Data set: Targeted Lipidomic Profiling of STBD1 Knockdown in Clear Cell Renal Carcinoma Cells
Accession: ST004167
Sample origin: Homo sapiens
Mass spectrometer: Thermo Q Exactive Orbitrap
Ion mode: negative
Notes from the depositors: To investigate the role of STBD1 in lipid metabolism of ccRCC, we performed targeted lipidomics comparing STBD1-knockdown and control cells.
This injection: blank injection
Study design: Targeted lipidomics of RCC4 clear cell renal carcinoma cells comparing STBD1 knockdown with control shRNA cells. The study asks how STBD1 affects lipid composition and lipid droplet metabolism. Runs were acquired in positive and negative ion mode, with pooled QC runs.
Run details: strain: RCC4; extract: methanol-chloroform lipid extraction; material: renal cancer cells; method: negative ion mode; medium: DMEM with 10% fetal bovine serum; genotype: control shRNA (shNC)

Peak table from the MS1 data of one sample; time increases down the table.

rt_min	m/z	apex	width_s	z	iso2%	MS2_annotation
10.25	1263.831	1.5e5	7	1	-
10.28	790.597	2.2e6	15	1	13
10.31	858.584	4.3e5	15	1	16
10.31	926.572	1.8e5	18	1	16
10.31	674.513	1.8e5	8	1	-	C37H73NO7P-
10.31	994.559	1.2e5	16	1	17
10.33	768.555	5.2e5	10	1	14
10.33	840.613	1.4e5	15	1	-	C46H86NO7P [M+HCOO]-
10.36	730.540	5.5e5	8	1	15	PE 35:1, C40H78NO8P [M-H]-
10.36	904.491	2.4e5	10	1	-
10.39	700.529	6.1e6	10	1	-	C39H75NO7P-
10.39	750.544	3.8e6	8	1	14	C43H77NO7P-
10.39	768.516	1.0e6	10	1	-
10.39	818.532	6.5e5	8	1	12
10.39	836.504	4.4e5	10	1	-
10.39	816.613	3.9e5	23	1	9	C44H86NO7P [M+HCOO]-
10.39	886.519	2.6e5	10	1	-
10.39	756.555	2.3e5	8	1	18
10.39	1121.887	1.7e5	6	1	30
10.39	758.487	1.6e5	10	1	29
10.42	954.507	1.5e5	10	1	-
10.44	776.560	1.3e6	8	1	22	C45H79NO7P-
10.44	726.545	1.1e6	10	1	-	C41H77NO7P-
10.44	844.547	2.5e5	8	1	-
10.44	794.532	2.2e5	12	1	13
10.44	917.613	1.8e5	11	1	14	PI 40:2, C49H91O13P [M-H]-
10.47	676.529	1.2e5	10	1	-
10.55	770.532	2.0e5	10	1	13
10.58	806.592	1.2e6	13	1	15
10.58	702.544	9.6e5	11	1	10	C39H77NO7P-
10.58	874.579	2.6e5	11	1	16
10.58	942.567	1.2e5	11	1	14
10.61	752.560	7.9e5	8	1	13
10.61	728.559	2.5e5	11	1	-
10.61	816.576	2.5e5	16	1	-	PS 38:1, C44H84NO10P [M-H]-
10.61	820.548	1.4e5	8	1	-
10.63	778.575	4.0e5	10	1	-
10.63	794.571	1.3e5	8	1	-	C45H82NO8P [M-H]-
10.66	822.579	2.9e5	13	1	45
10.66	842.591	1.2e5	21	1	-	PS 40:2, C46H86NO10P [M-H]-
10.68	832.608	7.1e6	11	1	15
10.68	900.595	1.4e6	11	1	13
10.68	858.623	1.1e6	13	1	16	PC 38:2, C46H88NO8P [M+HCOO]-
10.68	968.582	5.8e5	15	1	16
10.68	1036.569	2.6e5	15	1	20
10.68	926.611	2.1e5	15	1	15
10.68	768.555	2.1e5	10	1	-	C43H80NO8P [M-H]-
10.68	890.567	2.0e5	13	1	41
10.68	855.660	1.5e5	11	1	21	SM 42:3;O2, C47H91N2O6P [M+HCOO]-
10.68	1104.557	1.4e5	16	1	21
10.68	772.586	1.1e5	10	1	-	C43H84NO8P [M-H]-
10.71	958.554	1.4e5	15	1	47
10.77	610.542	1.7e6	7	1	9
10.77	600.513	1.0e6	7	1	34
10.77	627.532	2.9e5	8	1	-
10.77	820.587	1.6e5	8	1	-	PE 42:5, C47H84NO8P [M-H]-
10.77	724.519	1.2e5	7	1	-
10.82	718.539	3.3e5	8	1	10
10.88	800.626	5.9e5	8	1	15	C45H86NO10-
10.88	826.642	2.3e5	6	1	-	C47H88NO10-
10.88	1534.897	2.2e5	8	1	-
10.88	817.616	1.7e5	6	1	-
10.90	1466.910	1.3e6	7	1	43
10.90	752.560	5.5e5	10	1	-	C43H80NO7P [M-H]-
10.90	792.596	1.3e5	7	1	-
10.93	744.555	1.0e7	8	1	12
10.93	812.543	1.9e6	8	1	13
10.93	880.530	8.0e5	8	1	18
10.93	770.571	7.5e5	10	1	15	C43H82NO8P [M-H]-
10.93	948.517	4.1e5	10	1	13
10.93	802.514	2.8e5	8	1	36
10.93	870.502	1.6e5	10	1	53
10.93	938.489	1.4e5	8	1	37
10.93	829.533	1.1e5	8	-	-
10.96	714.545	2.5e5	10	1	-	C40H78NO7P [M-H]-
10.96	1016.505	1.8e5	12	1	23
10.96	838.558	1.8e5	10	1	12
10.98	1263.831	9.1e5	7	1	32
10.98	852.658	2.8e5	8	1	13
10.98	1331.818	2.0e5	7	1	38
10.98	842.629	1.9e5	8	1	35
11.04	826.642	1.1e5	7	-	-
11.09	676.557	3.8e5	8	1	12
11.18	612.558	4.5e5	7	1	8
11.18	602.529	3.7e5	8	1	32
11.18	629.548	1.5e5	8	1	-
11.23	1178.779	6.0e5	7	1	26
11.23	1246.766	1.8e5	8	1	28
11.23	1468.926	1.7e5	7	1	38
11.23	1168.750	1.3e5	8	1	52
11.26	752.561	1.6e5	10	1	-
11.29	802.643	2.8e5	7	1	-
11.29	1152.764	1.7e5	8	1	35
11.29	828.658	1.5e5	8	1	-
11.29	816.613	1.4e5	18	1	-	C44H86NO7P [M+HCOO]-
11.32	1265.847	1.4e5	7	1	29
11.34	804.593	3.7e5	10	1	-
11.40	792.613	4.4e5	20	1	16
11.40	840.658	1.6e5	8	1	-
11.42	872.684	1.3e5	7	1	-
11.45	702.545	1.9e5	10	1	-	C39H78NO7P [M-H]-
11.48	818.629	5.2e5	18	1	16
11.48	886.616	1.1e5	18	1	17
11.51	1016.726	1.1e6	6	1	21
11.51	1084.713	3.2e5	6	1	20
11.51	1006.697	2.4e5	6	1	48
11.51	806.609	1.4e5	8	1	21
11.51	754.576	1.1e5	21	1	-	C43H82NO7P [M-H]-
11.54	728.560	2.9e6	10	1	-	C41H79NO7P-
11.54	796.548	6.0e5	10	1	-
11.54	864.535	3.2e5	10	1	-
11.54	932.522	1.9e5	10	1	-
11.56	990.710	4.5e5	6	1	22
11.56	1058.697	1.5e5	6	1	-
11.62	657.513	3.7e5	8	1	10
11.62	704.560	2.0e5	11	1	13
11.62	1180.794	1.7e5	6	1	27	C61H114NO20-
11.67	857.676	9.6e5	11	1	18	SM 42:2;O2, C47H93N2O6P [M+HCOO]-
11.67	925.664	2.1e5	11	1	19
11.67	993.651	1.3e5	10	1	18
11.69	730.576	7.2e5	11	1	13	C41H81NO7P-
11.69	844.608	2.5e5	14	1	14	PS 40:1, C46H88NO10P [M-H]-
11.69	798.564	1.6e5	11	1	-
11.69	683.528	1.5e5	8	1	-
11.72	831.661	2.7e5	11	1	19
11.75	834.623	1.1e5	15	1	-	PC 36:0, C44H88NO8P [M+HCOO]-
11.78	860.639	2.1e5	19	1	18	PC 38:1, C46H90NO8P [M+HCOO]-
11.88	1018.742	3.4e5	6	1	22
11.91	664.589	2.7e5	6	1	-	C41H78NO5-
11.91	654.560	2.2e5	6	-	-
11.94	854.673	5.2e6	8	1	17	C49H92NO10-
11.94	844.644	2.3e6	8	1	41
11.94	922.661	9.8e5	8	1	18
11.94	871.663	6.2e5	8	1	19
11.94	638.573	4.1e5	6	1	16
11.94	968.650	4.1e5	8	1	23
11.94	628.544	3.5e5	6	1	33
11.94	990.648	2.9e5	8	1	17
11.94	992.726	2.1e5	6	1	-
11.94	655.564	1.9e5	8	1	-
11.94	888.593	1.6e5	8	1	102
11.94	808.667	1.6e5	8	1	-
11.94	912.632	1.5e5	8	1	-
11.99	942.634	2.2e5	7	1	-
12.02	828.658	2.7e6	8	1	16
12.02	818.629	1.4e6	8	1	38
12.02	896.645	5.8e5	8	1	16
12.02	772.587	3.3e5	13	1	15	PE 38:1, C43H84NO8P [M-H]-
12.02	798.603	2.1e5	13	1	-	C45H86NO8P [M-H]-
12.02	964.632	1.6e5	7	1	-
12.05	690.605	7.6e5	7	1	12	C43H80NO5-
12.05	680.576	6.6e5	7	1	32
12.05	707.595	2.6e5	7	1	13
12.05	804.582	2.1e5	8	1	22
12.07	859.692	3.3e5	13	1	17	SM 42:1;O2, C47H95N2O6P [M+HCOO]-
12.07	927.679	1.2e5	10	1	11
12.10	664.589	2.5e5	8	1	-
12.10	654.561	2.2e5	8	-	-
12.32	846.660	8.8e5	8	1	47
12.32	873.679	3.0e5	8	1	-
12.32	640.589	1.6e5	8	1	-	C39H78NO5-
12.32	666.605	1.2e5	7	-	-	C41H80NO5-
12.34	856.689	1.8e6	8	1	15	C49H94NO10-
12.34	1180.794	7.4e5	7	1	33	C61H114NO20-
12.34	924.677	3.9e5	8	1	17
12.34	1248.782	2.1e5	8	1	26
12.34	970.666	1.7e5	8	1	23
12.34	1170.766	1.5e5	8	1	67
12.34	630.561	1.3e5	8	1	-
12.37	830.674	1.2e6	8	1	16	C47H92NO10-
12.37	820.645	6.3e5	8	1	38
12.37	898.661	2.4e5	8	1	23
12.37	944.650	1.2e5	8	1	-
12.45	678.605	1.9e5	6	1	-
12.45	668.577	1.8e5	6	1	31
12.48	868.690	1.3e5	6	1	16	C50H94NO10-
12.53	842.674	4.7e5	8	1	15
12.53	832.645	2.5e5	8	1	38
12.53	874.700	1.3e5	8	1	-
12.56	756.592	2.0e5	13	1	-
12.61	1018.742	1.6e6	7	1	22	C55H104NO15-
12.61	1086.729	5.7e5	7	1	22
12.61	1008.713	3.7e5	7	1	45
12.61	1154.716	1.9e5	8	1	27
12.61	972.736	1.4e5	7	1	19
12.70	1182.810	1.4e5	6	1	-
12.72	685.544	3.2e5	6	1	9
12.75	872.640	1.8e5	16	1	20	PS 42:1, C48H92NO10P [M-H]-
12.83	859.693	5.4e5	23	1	-	SM 42:1;O2, C47H95N2O6P [M+HCOO]-
12.83	927.679	1.4e5	13	1	20
12.91	844.689	1.2e5	7	1	-
12.97	692.620	5.7e6	8	1	13	C43H82NO5-
12.97	682.591	4.0e6	8	1	34
12.97	709.610	1.5e6	8	1	11
12.97	806.598	1.0e6	8	1	19
12.97	726.541	4.8e5	8	1	109
12.97	882.704	3.5e5	8	1	22	C51H96NO10-
12.97	1020.757	2.8e5	8	1	32
12.97	872.676	1.6e5	8	-	-
13.00	760.608	2.4e5	8	1	-
